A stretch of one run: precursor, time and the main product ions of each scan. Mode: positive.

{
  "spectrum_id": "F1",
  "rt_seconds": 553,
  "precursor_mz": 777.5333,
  "ms2": {"777.534": 100,"693.997": 19,"87.045": 12,"775.547": 12,"775.044": 12,"291.202": 11,"175.133": 11,"774.621": 10,"224.173": 10,"775.868": 10,"300.897": 9,"117.088": 8,"273.196": 8,"302.708": 8,"88.047": 7,"157.116": 7,"108.085": 7,"215.138": 7,"496.326": 7,"364.248": 7,"279.189": 6,"402.026": 6,"81.030": 6,"206.138": 6,"363.915": 6,"304.219": 6,"380.757": 6,"439.253": 6,"610.525": 6,"247.158": 6,"345.228": 6,"496.834": 6,"739.254": 6,"355.068": 6}
}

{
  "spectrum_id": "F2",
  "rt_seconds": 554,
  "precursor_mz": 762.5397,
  "ms2": {"762.536": 100,"175.134": 30,"157.122": 29,"99.080": 28,"117.091": 26,"438.290": 25,"101.097": 22,"467.309": 19,"737.497": 19,"215.145": 19,"233.175": 19,"757.201": 18,"760.544": 18,"383.261": 17,"267.182": 16,"87.044": 16,"380.246": 14,"505.333": 14,"409.268": 14,"81.030": 13,"525.351": 13,"738.517": 13,"525.858": 13,"621.416": 12,"760.036": 12,"206.141": 12,"389.258": 12,"563.378": 12,"679.461": 11,"115.074": 11,"247.837": 11,"467.813": 11,"761.039": 11}
}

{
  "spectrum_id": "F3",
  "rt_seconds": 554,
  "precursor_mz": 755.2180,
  "ms2": {"99.080": 100,"117.090": 98,"447.291": 78,"175.133": 76,"305.872": 62,"233.175": 61,"505.337": 59,"247.828": 57,"737.499": 57,"267.178": 53,"87.045": 52,"81.030": 51,"409.268": 51,"438.291": 50,"621.411": 46,"363.917": 43,"313.202": 39,"467.307": 39,"438.793": 38,"679.466": 37,"186.124": 37,"389.247": 37,"496.835": 37,"157.108": 30,"306.209": 30,"468.323": 29,"286.859": 29,"583.394": 28,"564.379": 28,"563.386": 26,"409.761": 26,"525.857": 26,"206.138": 26,"466.303": 25,"583.885": 25,"496.333": 25}
}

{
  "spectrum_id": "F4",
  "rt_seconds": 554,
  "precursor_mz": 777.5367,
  "ms2": {"777.537": 100,"775.052": 22,"87.044": 17,"175.132": 17,"775.540": 17,"117.094": 10,"157.119": 10,"325.232": 9,"365.128": 9,"233.156": 8,"291.219": 8,"737.492": 8,"621.424": 8,"698.970": 8,"338.109": 7,"768.632": 7,"342.724": 7,"773.522": 7,"232.152": 6,"774.561": 6,"554.862": 6,"693.990": 6,"184.065": 6,"205.179": 6,"337.103": 6,"429.282": 6,"641.930": 6,"774.488": 6,"371.101": 5,"677.453": 5,"101.059": 5,"228.216": 5,"487.802": 5,"243.137": 5,"379.958": 5,"679.477": 5}
}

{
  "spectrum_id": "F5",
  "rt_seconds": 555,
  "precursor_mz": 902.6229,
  "ms2": {"902.626": 100,"900.648": 21,"900.147": 12,"899.644": 7,"842.249": 5,"892.144": 5,"117.089": 4,"157.125": 4,"814.547": 4,"899.942": 4,"816.059": 4,"735.475": 3,"447.296": 3,"273.196": 3,"899.124": 3,"815.564": 3,"900.027": 3,"215.146": 3,"898.693": 2,"349.253": 2,"505.338": 2,"815.054": 2,"510.060": 2,"737.525": 2,"119.103": 2,"173.141": 2,"175.133": 2,"233.178": 2,"370.238": 2,"852.285": 2,"282.198": 2,"898.775": 2,"658.029": 2,"679.466": 2,"900.572": 2,"463.969": 2}
}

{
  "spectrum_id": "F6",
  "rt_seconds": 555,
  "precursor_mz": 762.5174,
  "ms2": {"762.524": 100,"99.081": 23,"438.292": 21,"389.251": 20,"760.520": 19,"117.089": 18,"467.310": 18,"267.174": 17,"737.507": 16,"81.031": 15,"273.189": 15,"621.416": 15,"233.172": 15,"364.250": 15,"447.302": 15,"760.030": 14,"563.379": 14,"157.125": 14,"525.341": 13,"679.457": 13,"175.131": 13,"505.329": 13,"739.507": 12,"496.834": 12,"115.074": 11,"554.370": 11,"87.045": 10,"467.814": 10,"255.160": 10,"641.434": 10}
}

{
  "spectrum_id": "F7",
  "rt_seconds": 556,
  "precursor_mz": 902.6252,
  "ms2": {"902.626": 100,"900.148": 22,"900.635": 15,"117.090": 10,"899.682": 5,"99.081": 4,"899.113": 4,"360.250": 4,"735.584": 3,"898.672": 3,"215.151": 3,"563.363": 3,"735.471": 3,"87.044": 3,"899.580": 3,"175.127": 3,"115.073": 3,"456.312": 3,"465.041": 2,"273.178": 2,"447.294": 2,"736.537": 2,"587.557": 2,"417.303": 2,"734.509": 2,"900.804": 2,"899.200": 2,"891.629": 2,"899.953": 2,"274.197": 2,"899.520": 2,"900.543": 2,"877.620": 2,"901.021": 2,"469.260": 2,"561.362": 2}
}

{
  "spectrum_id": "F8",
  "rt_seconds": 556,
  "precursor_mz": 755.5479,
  "ms2": {"99.080": 100,"117.091": 96,"175.132": 90,"157.124": 82,"409.266": 67,"438.290": 67,"737.500": 65,"447.294": 56,"496.333": 55,"115.075": 54,"525.357": 53,"101.095": 52,"247.826": 48,"389.252": 47,"380.251": 46,"267.176": 45,"505.330": 43,"186.122": 41,"87.044": 40,"233.175": 39,"554.376": 39,"81.031": 37,"244.166": 35,"325.220": 35,"306.206": 34,"496.837": 34,"467.308": 34,"305.873": 31,"302.206": 31,"738.504": 31,"467.810": 30,"273.188": 29,"679.459": 27,"468.313": 27,"409.774": 27,"215.153": 26}
}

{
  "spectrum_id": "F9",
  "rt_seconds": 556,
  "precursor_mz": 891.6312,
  "ms2": {"117.090": 100,"175.132": 76,"244.170": 62,"233.173": 53,"273.188": 46,"853.586": 40,"215.144": 38,"888.102": 36,"889.654": 33,"101.095": 32,"887.586": 30,"371.245": 26,"447.291": 25,"186.124": 25,"302.715": 22,"302.206": 22,"888.595": 21,"118.092": 20,"81.031": 20,"737.493": 19,"889.609": 19,"545.356": 19,"99.080": 18,"291.206": 18,"389.247": 17,"115.074": 16,"157.121": 15,"322.245": 15,"331.245": 15,"360.054": 15,"563.376": 15,"331.223": 14,"795.553": 14,"87.042": 14,"735.492": 14,"534.888": 13}
}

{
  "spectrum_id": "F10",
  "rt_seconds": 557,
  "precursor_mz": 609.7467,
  "ms2": {"609.749": 100,"81.031": 10,"99.080": 8,"505.334": 6,"273.190": 5,"233.169": 5,"575.700": 4,"608.109": 4,"384.282": 4,"108.088": 4,"117.090": 4,"118.096": 4,"563.381": 4,"468.317": 4,"360.316": 3,"603.410": 3,"98.074": 3,"488.331": 3,"503.314": 3,"607.437": 3,"176.141": 3,"606.650": 3,"175.135": 3,"177.117": 3,"266.283": 3}
}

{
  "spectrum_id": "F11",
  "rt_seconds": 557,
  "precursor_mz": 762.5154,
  "ms2": {"762.518": 100,"760.037": 33,"496.330": 27,"233.175": 27,"467.306": 25,"525.346": 23,"157.122": 21,"737.500": 21,"612.411": 21,"621.419": 20,"447.301": 20,"175.132": 20,"117.091": 19,"563.383": 18,"583.395": 14,"554.378": 14,"87.041": 13,"99.084": 13,"760.537": 13,"331.222": 12,"467.813": 12,"739.497": 12,"115.075": 11,"389.251": 11,"273.187": 11,"679.445": 10,"505.335": 10,"740.009": 9,"438.292": 9,"680.458": 9}
}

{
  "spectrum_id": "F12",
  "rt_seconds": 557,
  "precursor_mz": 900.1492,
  "ms2": {"900.149": 100,"896.710": 53,"117.090": 47,"895.701": 41,"175.131": 38,"389.255": 25,"897.723": 23,"337.108": 20,"679.456": 19,"897.674": 16,"157.100": 15,"841.250": 15,"81.031": 13,"896.637": 13,"897.285": 13,"101.071": 12,"735.487": 12,"895.983": 12,"176.136": 11,"365.140": 11,"471.161": 11,"587.562": 11,"842.588": 11,"173.116": 10,"734.539": 10,"159.137": 10,"313.735": 10,"842.247": 10,"853.588": 10,"244.159": 10,"777.517": 10,"737.522": 9,"841.570": 9}
}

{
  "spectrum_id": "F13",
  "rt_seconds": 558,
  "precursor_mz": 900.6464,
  "ms2": {"900.644": 100,"175.130": 36,"101.096": 22,"898.710": 22,"679.457": 20,"117.093": 19,"87.044": 18,"505.322": 18,"899.136": 18,"795.541": 18,"737.499": 18,"814.552": 18,"841.917": 18,"115.077": 17,"137.106": 17,"796.549": 17,"896.710": 16,"487.329": 15,"895.353": 15,"898.947": 14,"897.646": 14,"563.390": 14,"896.647": 14,"842.580": 13,"897.721": 13,"313.199": 12,"157.124": 12,"863.345": 12,"195.111": 12,"302.714": 12,"898.628": 12,"854.600": 11,"619.393": 11,"828.879": 11,"891.632": 11}
}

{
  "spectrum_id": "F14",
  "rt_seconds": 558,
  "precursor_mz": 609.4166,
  "ms2": {"609.413": 100,"389.259": 6,"186.124": 6,"87.043": 5,"302.216": 5,"607.519": 4,"244.164": 4,"561.364": 3,"313.202": 3,"99.077": 3,"606.429": 3,"280.028": 3,"387.232": 3,"273.173": 3,"604.042": 3,"596.970": 3,"447.284": 3,"351.727": 3,"255.153": 2,"583.862": 2}
}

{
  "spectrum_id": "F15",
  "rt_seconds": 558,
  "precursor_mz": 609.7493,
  "ms2": {"609.748": 100,"247.830": 7,"186.125": 6,"175.132": 6,"117.090": 6,"215.142": 5,"273.192": 4,"267.175": 3,"244.163": 3,"87.045": 3,"99.079": 3,"389.253": 3,"101.096": 3,"325.218": 3,"247.877": 3,"157.109": 3,"407.273": 2,"81.036": 2,"228.814": 2,"233.172": 2,"606.383": 2,"214.136": 2,"313.202": 2,"505.326": 2,"523.393": 2,"563.390": 2,"255.156": 2}
}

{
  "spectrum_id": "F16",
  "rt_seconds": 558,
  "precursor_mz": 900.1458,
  "ms2": {"900.143": 100,"895.706": 31,"117.090": 29,"898.176": 22,"896.701": 21,"897.703": 21,"175.133": 20,"679.463": 19,"81.032": 15,"853.588": 14,"841.925": 13,"505.334": 11,"233.175": 11,"157.123": 11,"738.511": 11,"99.077": 11,"186.122": 11,"87.045": 11,"448.307": 10,"563.380": 10,"331.217": 10,"389.253": 10,"842.252": 9,"159.139": 9,"447.292": 9,"503.314": 9,"621.406": 9,"429.288": 8,"815.522": 8,"360.253": 8,"617.421": 8,"313.200": 7,"680.447": 7}
}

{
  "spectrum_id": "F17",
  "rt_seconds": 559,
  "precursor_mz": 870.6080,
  "ms2": {"710.667": 100,"870.600": 57,"692.660": 39,"280.262": 29,"87.043": 27,"711.673": 26,"593.267": 22,"850.075": 16,"262.251": 15,"849.559": 12,"868.126": 12,"850.576": 12,"175.131": 9,"438.288": 9,"263.234": 8,"389.250": 8,"795.542": 8,"868.631": 8,"496.324": 8,"309.278": 7,"764.904": 7,"258.171": 7,"365.137": 7,"343.247": 7,"337.106": 7,"533.260": 7,"506.359": 6,"712.676": 6,"785.529": 6,"693.659": 6,"867.059": 6,"821.052": 6,"147.119": 6,"291.219": 6,"298.281": 6,"552.416": 6}
}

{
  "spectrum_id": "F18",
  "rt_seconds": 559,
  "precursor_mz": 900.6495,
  "ms2": {"900.651": 100,"117.090": 16,"899.147": 14,"897.675": 13,"563.366": 11,"621.420": 11,"175.132": 10,"737.501": 10,"898.177": 9,"679.455": 9,"505.333": 8,"81.031": 8,"842.241": 8,"892.134": 8,"738.510": 8,"99.081": 7,"795.558": 7,"898.678": 7,"842.572": 6,"255.159": 6,"233.172": 6,"853.596": 6,"291.216": 6,"389.255": 5,"445.272": 5,"186.125": 5,"197.115": 5,"215.140": 5,"680.460": 5,"87.043": 4,"898.620": 4,"447.302": 4,"841.573": 4}
}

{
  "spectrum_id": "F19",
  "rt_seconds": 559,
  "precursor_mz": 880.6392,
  "ms2": {"175.133": 100,"877.668": 78,"117.091": 76,"878.676": 58,"215.168": 38,"233.177": 37,"99.081": 32,"87.043": 30,"291.220": 29,"262.194": 27,"159.137": 22,"157.121": 21,"115.073": 19,"137.106": 18,"108.086": 17,"166.127": 17,"465.345": 16,"204.154": 16,"101.095": 14,"877.309": 14,"407.302": 13,"496.334": 13,"271.151": 12,"764.530": 12,"271.204": 11,"824.562": 11,"81.032": 10,"217.186": 10,"467.313": 10,"541.406": 10,"320.750": 9,"582.425": 9,"291.144": 8,"320.237": 8,"878.323": 8,"878.556": 8}
}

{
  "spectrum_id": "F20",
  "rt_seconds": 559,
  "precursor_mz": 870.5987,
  "ms2": {"870.596": 100,"710.670": 97,"711.666": 69,"87.044": 67,"692.652": 63,"850.074": 58,"849.586": 37,"850.579": 36,"593.271": 32,"115.074": 27,"693.663": 25,"280.269": 22,"712.662": 22,"203.129": 21,"262.255": 18,"519.232": 17,"867.615": 16,"534.205": 16,"868.119": 16,"533.252": 15,"175.132": 15,"258.160": 15,"157.125": 14,"261.170": 14,"675.642": 14,"867.090": 13,"459.218": 13,"592.271": 13,"461.228": 12,"365.136": 11,"284.706": 11,"563.371": 11,"261.705": 11,"325.232": 11,"263.257": 11,"316.212": 11}
}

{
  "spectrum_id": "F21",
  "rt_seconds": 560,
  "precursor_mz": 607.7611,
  "ms2": {"563.389": 100,"247.835": 95,"186.125": 85,"215.148": 79,"175.132": 78,"371.244": 68,"117.091": 66,"604.408": 66,"605.410": 64,"87.043": 55,"438.288": 53,"81.032": 47,"99.081": 45,"604.553": 43,"166.125": 42,"304.213": 42,"467.302": 42,"447.293": 41,"331.218": 40,"273.192": 39,"605.106": 39,"302.225": 38,"267.182": 36,"445.271": 36}
}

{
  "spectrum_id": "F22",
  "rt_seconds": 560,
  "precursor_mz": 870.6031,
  "ms2": {"870.598": 100,"710.661": 74,"87.043": 64,"593.280": 47,"849.570": 45,"692.656": 41,"711.667": 39,"533.257": 35,"850.073": 33,"309.280": 32,"850.580": 31,"280.261": 31,"117.087": 30,"337.109": 26,"365.139": 23,"262.255": 23,"712.672": 22,"868.622": 21,"592.269": 20,"867.622": 19,"868.135": 18,"693.647": 17,"496.835": 16,"821.055": 16,"305.882": 15,"203.128": 14,"594.284": 14,"475.287": 13,"868.545": 13,"81.032": 13,"175.126": 12,"233.172": 12,"448.295": 11,"207.122": 11,"545.365": 11,"823.550": 11}
}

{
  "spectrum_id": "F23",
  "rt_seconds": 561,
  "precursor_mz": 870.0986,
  "ms2": {"870.103": 100,"87.044": 79,"849.575": 41,"850.081": 40,"710.659": 33,"850.581": 20,"692.664": 19,"868.110": 19,"280.267": 18,"99.078": 17,"224.173": 16,"302.212": 15,"175.131": 14,"612.423": 13,"337.104": 13,"533.252": 12,"594.279": 12,"525.353": 12,"711.668": 12,"593.262": 11,"81.031": 11,"291.215": 11,"157.121": 10,"851.076": 10,"101.095": 10,"253.846": 10,"117.092": 10,"383.266": 10,"791.540": 10,"258.161": 10,"533.324": 9,"233.171": 9,"197.115": 9,"592.274": 9,"309.277": 8,"137.112": 8}
}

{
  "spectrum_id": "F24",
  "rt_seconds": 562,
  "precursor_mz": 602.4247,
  "ms2": {"175.136": 100,"248.166": 78,"247.831": 73,"447.292": 67,"157.121": 59,"233.172": 57,"186.125": 40,"87.045": 37,"244.167": 36,"117.090": 35,"115.074": 31,"600.066": 30,"313.196": 29,"418.288": 29,"467.308": 29,"229.151": 28,"496.335": 28,"81.030": 28,"351.230": 28,"380.250": 28,"389.246": 28,"574.899": 27,"273.201": 26,"381.759": 25,"215.143": 24,"177.123": 24,"408.256": 24,"267.084": 23,"267.178": 23,"342.210": 23,"101.073": 22,"285.883": 22,"380.742": 22,"409.769": 22,"506.335": 22,"228.827": 21}
}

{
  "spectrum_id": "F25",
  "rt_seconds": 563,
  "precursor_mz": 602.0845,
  "ms2": {"117.089": 100,"247.832": 59,"215.147": 52,"99.079": 43,"389.246": 43,"273.186": 39,"545.359": 39,"467.310": 38,"244.163": 38,"447.299": 33,"496.333": 32,"186.126": 31,"429.780": 31,"342.222": 28,"81.028": 28,"175.138": 28,"380.752": 28,"505.340": 27,"409.280": 26,"101.069": 25,"302.712": 24,"554.373": 24,"115.964": 23,"331.212": 22,"445.084": 21,"600.418": 21,"221.153": 21,"438.806": 21,"273.146": 19,"286.862": 19,"365.144": 19,"332.216": 18,"429.276": 18}
}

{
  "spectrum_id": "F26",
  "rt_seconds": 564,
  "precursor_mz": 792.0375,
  "ms2": {"792.033": 100,"87.044": 40,"789.057": 33,"769.033": 28,"227.207": 24,"789.560": 20,"99.080": 19,"790.059": 16,"366.145": 14,"311.289": 13,"790.103": 13,"160.143": 12,"233.176": 12,"649.349": 12,"748.483": 11,"788.536": 11,"190.899": 11,"747.483": 10,"115.080": 10,"788.580": 10,"135.115": 10,"244.167": 10,"325.892": 10,"206.144": 9,"764.194": 9,"778.810": 9,"545.491": 9,"215.169": 9,"446.250": 9,"548.367": 9,"750.009": 9,"177.114": 9,"405.136": 9,"544.883": 9,"642.762": 9,"235.162": 8}
}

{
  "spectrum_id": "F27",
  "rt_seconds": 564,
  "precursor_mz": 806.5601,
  "ms2": {"806.560": 100,"802.611": 28,"804.070": 26,"804.569": 19,"803.604": 14,"157.100": 12,"99.080": 12,"372.254": 12,"187.145": 11,"804.806": 11,"803.230": 10,"456.818": 10,"108.086": 9,"175.131": 9,"335.926": 9,"157.120": 9,"208.910": 8,"310.128": 8,"751.512": 8,"804.925": 8,"342.095": 8,"423.336": 8,"804.509": 8,"200.120": 8,"427.156": 8,"639.416": 8,"159.142": 8,"687.486": 8,"692.331": 8,"793.759": 8,"186.129": 7,"233.971": 7,"158.979": 7,"381.186": 7,"309.228": 7,"764.239": 7}
}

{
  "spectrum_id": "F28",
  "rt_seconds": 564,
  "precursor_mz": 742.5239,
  "ms2": {"233.174": 100,"175.133": 92,"117.089": 84,"291.217": 60,"99.082": 43,"108.086": 34,"166.127": 34,"137.107": 30,"115.074": 28,"87.042": 28,"195.148": 24,"101.094": 24,"157.122": 17,"97.064": 16,"215.166": 14,"407.296": 14,"541.398": 13,"118.092": 13,"349.261": 12,"453.840": 12,"204.159": 9,"687.465": 9,"738.505": 9,"195.126": 9,"231.156": 9,"692.488": 9,"160.137": 8,"176.147": 8,"309.239": 8,"429.070": 8,"729.380": 8,"739.768": 8,"125.100": 7,"349.235": 7,"335.119": 7,"135.100": 7}
}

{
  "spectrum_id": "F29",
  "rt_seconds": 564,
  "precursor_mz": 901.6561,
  "ms2": {"900.151": 100,"679.458": 38,"795.551": 22,"447.296": 22,"563.374": 19,"737.494": 19,"796.557": 18,"680.464": 16,"898.670": 16,"99.078": 15,"505.335": 15,"892.141": 14,"853.590": 12,"899.643": 12,"506.338": 12,"564.379": 11,"117.093": 11,"854.589": 11,"841.599": 11,"900.048": 11,"735.453": 10,"842.247": 10,"815.564": 10,"863.598": 9,"899.139": 9,"115.077": 9,"157.113": 9,"389.260": 9,"842.594": 9,"738.499": 9,"898.153": 8,"503.314": 8,"898.941": 8,"834.758": 8,"841.909": 7}
}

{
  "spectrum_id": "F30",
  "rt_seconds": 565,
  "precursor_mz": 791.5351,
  "ms2": {"791.534": 100,"789.551": 31,"99.080": 28,"789.064": 19,"768.538": 13,"190.898": 12,"789.648": 11,"787.588": 10,"747.479": 8,"101.072": 8,"788.531": 8,"789.470": 8,"235.161": 8,"788.596": 7,"790.010": 7,"787.541": 7,"769.027": 6,"101.089": 6,"117.086": 6,"162.144": 6,"215.161": 6,"282.213": 6,"787.846": 6,"429.292": 6,"735.407": 6,"157.123": 6,"227.196": 6,"736.841": 6,"115.077": 5,"233.175": 5,"247.144": 5,"309.189": 5,"404.103": 5,"694.440": 5,"704.971": 5,"759.469": 5}
}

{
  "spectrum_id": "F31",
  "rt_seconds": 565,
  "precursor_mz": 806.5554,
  "ms2": {"806.560": 100,"175.136": 33,"804.585": 24,"802.596": 16,"804.078": 14,"803.553": 14,"117.089": 14,"803.611": 10,"717.246": 9,"234.757": 8,"388.085": 8,"803.208": 8,"99.079": 7,"230.156": 7,"362.788": 7,"192.113": 7,"279.198": 7,"203.127": 7,"796.187": 7,"302.203": 6,"192.029": 6,"264.906": 6,"294.204": 6,"331.208": 6,"467.229": 6,"679.476": 6,"248.827": 6,"360.747": 6,"83.087": 5,"723.251": 5,"764.549": 5,"804.456": 5,"720.506": 5}
}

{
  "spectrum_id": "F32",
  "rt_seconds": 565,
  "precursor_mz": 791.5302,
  "ms2": {"791.531": 100,"789.557": 23,"789.059": 18,"99.079": 16,"157.125": 12,"768.525": 8,"208.913": 6,"117.091": 5,"227.199": 5,"545.380": 5,"789.623": 5,"163.096": 5,"769.042": 5,"113.137": 4,"158.124": 4,"747.497": 4,"147.109": 4,"290.735": 4,"771.545": 4,"789.411": 4,"174.073": 4,"108.085": 4,"125.072": 4,"352.797": 4,"788.540": 4,"101.092": 4,"497.312": 4,"498.346": 4,"787.532": 4,"788.445": 4,"235.147": 3,"621.407": 3,"705.459": 3,"200.117": 3,"443.799": 3,"352.249": 3}
}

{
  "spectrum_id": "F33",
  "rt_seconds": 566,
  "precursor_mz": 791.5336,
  "ms2": {"791.532": 100,"768.529": 21,"789.555": 19,"789.054": 16,"157.124": 16,"206.141": 12,"789.094": 11,"736.492": 10,"789.502": 10,"788.546": 10,"769.025": 10,"787.540": 9,"190.899": 8,"215.162": 8,"233.176": 7,"293.201": 7,"788.495": 7,"311.294": 7,"81.034": 7,"185.123": 6,"313.200": 6,"788.037": 6,"264.171": 6,"115.078": 6,"195.142": 6,"445.231": 5,"273.694": 5,"235.159": 5,"424.819": 5,"372.257": 5,"426.278": 5,"747.497": 5,"287.185": 5,"778.036": 5,"375.878": 5,"457.808": 5}
}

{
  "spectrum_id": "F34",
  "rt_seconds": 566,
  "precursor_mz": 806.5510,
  "ms2": {"806.557": 100,"804.089": 21,"804.581": 18,"803.633": 10,"87.043": 9,"229.145": 9,"157.119": 9,"264.182": 8,"100.084": 8,"186.127": 7,"802.855": 7,"99.080": 6,"389.258": 6,"784.749": 6,"701.478": 6,"727.986": 6,"189.129": 5,"803.526": 5,"467.132": 5,"802.625": 5,"185.046": 5,"227.198": 5,"311.198": 5,"371.235": 5,"387.237": 5,"190.903": 4,"95.078": 4,"165.118": 4,"505.351": 4,"554.882": 4,"156.099": 4,"693.120": 4,"800.196": 4,"384.185": 4,"402.999": 4,"719.553": 4}
}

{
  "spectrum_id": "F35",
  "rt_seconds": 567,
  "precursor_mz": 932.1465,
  "ms2": {"932.148": 100,"930.175": 24,"929.168": 24,"929.674": 21,"930.622": 19,"880.619": 17,"117.090": 11,"101.070": 9,"447.298": 8,"880.954": 8,"563.359": 8,"101.097": 7,"233.174": 7,"844.051": 7,"251.186": 6,"255.154": 5,"737.528": 5,"928.149": 5,"118.096": 5,"311.263": 5,"793.534": 5,"880.261": 5,"902.645": 5,"878.644": 5,"814.877": 5,"929.753": 5,"99.081": 4,"881.250": 4,"505.328": 4,"684.950": 4,"705.494": 4,"764.853": 4,"930.050": 4,"389.252": 4,"842.303": 4,"911.621": 4}
}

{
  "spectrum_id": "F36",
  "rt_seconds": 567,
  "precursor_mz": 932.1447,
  "ms2": {"932.145": 100,"930.643": 23,"929.685": 21,"929.179": 15,"930.576": 8,"175.134": 8,"87.044": 8,"930.193": 7,"880.944": 6,"930.150": 6,"564.392": 6,"115.074": 6,"880.283": 5,"929.563": 5,"117.091": 5,"361.003": 5,"487.319": 5,"908.103": 4,"207.129": 4,"680.467": 4,"622.416": 4,"670.481": 4,"635.810": 4,"186.118": 3,"928.200": 3,"115.061": 3,"880.698": 3,"928.098": 3,"265.863": 3,"465.328": 3,"881.277": 3,"496.820": 3,"737.522": 3,"737.635": 3,"762.599": 3,"928.869": 3}
}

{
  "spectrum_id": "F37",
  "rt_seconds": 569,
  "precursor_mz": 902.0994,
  "ms2": {"902.100": 100,"899.120": 32,"899.624": 27,"900.126": 22,"87.044": 8,"879.093": 7,"878.595": 6,"899.260": 5,"553.221": 4,"898.943": 3,"879.599": 3,"899.548": 3,"337.105": 3,"897.682": 2,"200.119": 2,"117.089": 2,"841.900": 2,"850.577": 2,"898.647": 2,"629.241": 2,"899.959": 2,"101.096": 2,"261.167": 2,"841.577": 2,"850.074": 2,"898.445": 2,"203.127": 2,"842.608": 2,"900.326": 2,"233.177": 1,"365.141": 1,"366.259": 1,"900.538": 1,"229.143": 1,"844.256": 1,"899.016": 1}
}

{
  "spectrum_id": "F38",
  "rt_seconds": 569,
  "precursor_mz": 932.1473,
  "ms2": {"932.152": 100,"929.168": 21,"929.670": 16,"930.638": 13,"930.165": 9,"117.091": 4,"737.512": 4,"389.258": 4,"175.132": 4,"880.635": 3,"929.578": 3,"505.328": 3,"115.075": 3,"853.601": 3,"233.174": 2,"880.295": 2,"911.637": 2,"928.365": 2,"563.369": 2,"854.597": 2,"423.786": 2,"845.078": 2,"447.308": 2,"795.543": 2,"909.617": 2,"761.594": 2,"912.618": 2,"273.194": 2,"864.611": 2,"929.495": 2,"311.208": 1,"680.469": 1,"903.124": 1,"418.797": 1,"313.196": 1,"851.075": 1}
}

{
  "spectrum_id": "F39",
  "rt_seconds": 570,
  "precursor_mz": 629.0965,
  "ms2": {"629.095": 100,"117.092": 10,"175.131": 6,"186.128": 6,"81.029": 6,"627.418": 4,"244.168": 4,"228.816": 4,"371.241": 4,"627.108": 4,"267.174": 4,"215.145": 4,"619.409": 3,"157.120": 3,"233.176": 3,"626.155": 3,"445.267": 3,"496.325": 3,"215.055": 3,"619.586": 3,"351.249": 3,"195.807": 3,"554.368": 3,"409.272": 3,"625.933": 3}
}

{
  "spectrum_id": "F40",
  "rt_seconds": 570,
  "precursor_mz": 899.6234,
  "ms2": {"899.620": 100,"87.044": 73,"879.100": 49,"878.599": 46,"879.597": 24,"842.264": 21,"895.709": 14,"896.645": 13,"841.928": 13,"897.142": 13,"261.177": 12,"81.031": 11,"897.656": 11,"175.132": 10,"203.130": 10,"850.077": 10,"841.891": 8,"898.003": 8,"342.910": 8,"896.707": 7,"88.048": 7,"856.087": 7,"880.096": 7,"842.946": 7,"849.589": 7,"117.090": 6,"841.577": 6,"892.128": 6,"99.084": 6,"313.205": 6,"841.647": 6,"823.551": 5,"896.122": 5,"139.072": 5,"881.579": 5,"841.488": 5}
}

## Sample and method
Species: Homo sapiens
MS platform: maXis
Preparation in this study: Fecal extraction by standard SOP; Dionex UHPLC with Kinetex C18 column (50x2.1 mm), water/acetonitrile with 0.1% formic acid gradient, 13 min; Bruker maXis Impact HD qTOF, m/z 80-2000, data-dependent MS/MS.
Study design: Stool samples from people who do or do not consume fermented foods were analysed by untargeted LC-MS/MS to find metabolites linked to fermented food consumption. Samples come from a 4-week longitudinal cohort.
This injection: material: feces
Title: Danone fermentation study
Repository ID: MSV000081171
